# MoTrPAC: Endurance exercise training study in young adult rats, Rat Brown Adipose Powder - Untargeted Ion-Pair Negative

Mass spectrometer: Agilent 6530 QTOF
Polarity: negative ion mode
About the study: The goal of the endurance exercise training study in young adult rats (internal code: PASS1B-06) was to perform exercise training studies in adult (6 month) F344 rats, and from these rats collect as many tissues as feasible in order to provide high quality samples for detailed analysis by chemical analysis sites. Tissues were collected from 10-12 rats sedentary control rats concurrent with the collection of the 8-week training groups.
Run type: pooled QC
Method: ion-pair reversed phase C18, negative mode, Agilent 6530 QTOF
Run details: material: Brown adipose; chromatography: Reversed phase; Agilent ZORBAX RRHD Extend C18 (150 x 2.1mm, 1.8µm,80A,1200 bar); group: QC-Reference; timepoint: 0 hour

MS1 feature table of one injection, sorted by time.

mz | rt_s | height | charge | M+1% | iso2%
532.923 | 160 | 3.4e3 | - | - | -
550.888 | 160 | 3.1e3 | - | - | -
368.922 | 160 | 2.5e3 | - | - | -
514.956 | 160 | 1.9e3 | - | - | -
492.948 | 161 | 3.3e3 | - | - | -
374.926 | 161 | 2.7e3 | - | - | -
432.954 | 161 | 2.5e3 | - | - | -
210.922 | 161 | 2.4e3 | - | - | -
436.074 | 163 | 2.3e3 | - | - | -
365.920 | 163 | 2.1e3 | - | - | -
174.992 | 164 | 1.9e3 | - | - | -
338.998 | 165 | 2.5e3 | - | - | -
1079.942 | 179 | 3.4e3 | - | - | -
327.005 | 179 | 3.0e3 | - | - | -
1062.019 | 179 | 2.1e3 | - | - | -
307.019 | 179 | 1.8e3 | - | - | -
805.986 | 180 | 2.9e3 | - | - | -
955.970 | 180 | 2.2e3 | - | - | -
211.064 | 181 | 2.2e3 | - | - | -
287.050 | 183 | 3.8e3 | - | - | -
369.052 | 183 | 2.7e3 | - | - | -
129.061 | 184 | 6.6e3 | - | - | -
305.023 | 184 | 5.1e3 | - | - | -
409.008 | 185 | 2.3e3 | - | - | -
378.905 | 187 | 2.0e3 | - | - | -
358.945 | 187 | 1.9e3 | - | - | -
492.947 | 190 | 2.5e3 | - | - | -
276.942 | 190 | 1.8e3 | - | - | -
429.949 | 191 | 3.5e3 | - | - | -
410.938 | 191 | 2.8e3 | - | - | -
376.920 | 191 | 2.1e3 | - | - | -
554.872 | 192 | 1.8e3 | - | - | -
296.096 | 193 | 3.0e3 | - | - | -
576.937 | 193 | 2.9e3 | - | - | -
534.916 | 193 | 2.8e3 | - | - | -
472.863 | 193 | 2.7e3 | - | - | -
612.909 | 193 | 1.9e3 | - | - | -
536.913 | 193 | 1.8e3 | - | - | -
159.940 | 195 | 2.3e3 | - | - | -
475.967 | 195 | 2.1e3 | - | - | -
618.922 | 196 | 2.1e3 | - | - | -
580.985 | 197 | 3.2e3 | - | - | -
176.988 | 197 | 3.0e3 | - | - | -
558.960 | 197 | 2.2e3 | - | - | -
353.962 | 197 | 2.1e3 | - | - | -
472.866 | 197 | 2.0e3 | - | - | -
458.921 | 197 | 1.8e3 | - | - | -
202.987 | 197 | 1.8e3 | - | - | -
340.994 | 198 | 4.3e3 | - | - | -
440.968 | 198 | 3.0e3 | - | - | -
368.922 | 198 | 2.5e3 | - | - | -
552.886 | 198 | 2.1e3 | - | - | -
347.946 | 199 | 2.5e3 | - | - | -
390.963 | 199 | 2.0e3 | - | - | -
447.921 | 200 | 3.6e3 | - | - | -
529.923 | 200 | 3.1e3 | - | - | -
592.939 | 200 | 2.7e3 | - | - | -
680.960 | 200 | 2.3e3 | - | - | -
390.860 | 200 | 2.2e3 | - | - | -
572.840 | 200 | 2.1e3 | - | - | -
674.943 | 200 | 1.9e3 | - | - | -
578.925 | 200 | 1.9e3 | - | - | -
436.949 | 201 | 2.3e3 | - | - | -
545.013 | 201 | 2.0e3 | - | - | -
542.951 | 201 | 1.8e3 | - | - | -
650.923 | 201 | 1.7e3 | - | - | -
422.997 | 202 | 5.5e3 | - | - | -
558.955 | 202 | 2.4e3 | - | - | -
611.923 | 202 | 1.8e3 | - | - | -
334.977 | 203 | 3.2e3 | - | - | -
616.931 | 203 | 2.2e3 | - | - | -
550.887 | 203 | 2.0e3 | - | - | -
460.949 | 203 | 1.9e3 | - | - | -
518.951 | 204 | 2.7e3 | - | - | -
532.922 | 204 | 2.2e3 | - | - | -
598.957 | 205 | 3.6e3 | - | - | -
368.924 | 205 | 2.9e3 | - | - | -
234.865 | 205 | 2.5e3 | - | - | -
494.936 | 205 | 2.3e3 | - | - | -
490.833 | 205 | 1.9e3 | - | - | -
415.979 | 206 | 1.9e3 | - | - | -
450.918 | 206 | 1.9e3 | - | - | -
540.969 | 208 | 2.4e3 | - | - | -
249.978 | 209 | 4.0e3 | - | - | -
656.953 | 209 | 1.8e3 | - | - | -
358.964 | 209 | 1.7e3 | - | - | -
552.885 | 210 | 2.4e3 | - | - | -
531.916 | 210 | 1.9e3 | - | - | -
435.965 | 212 | 2.6e3 | - | - | -
554.872 | 212 | 1.7e3 | - | - | -
573.965 | 213 | 2.1e3 | - | - | -
449.914 | 213 | 2.0e3 | - | - | -
502.940 | 214 | 1.9e3 | - | - | -
431.943 | 214 | 1.9e3 | - | - | -
647.896 | 214 | 1.8e3 | - | - | -
118.926 | 217 | 3.0e3 | - | - | -
522.971 | 217 | 2.4e3 | - | - | -
510.937 | 217 | 2.2e3 | - | - | -
450.918 | 217 | 1.8e3 | - | - | -
516.955 | 218 | 5.0e3 | - | - | -
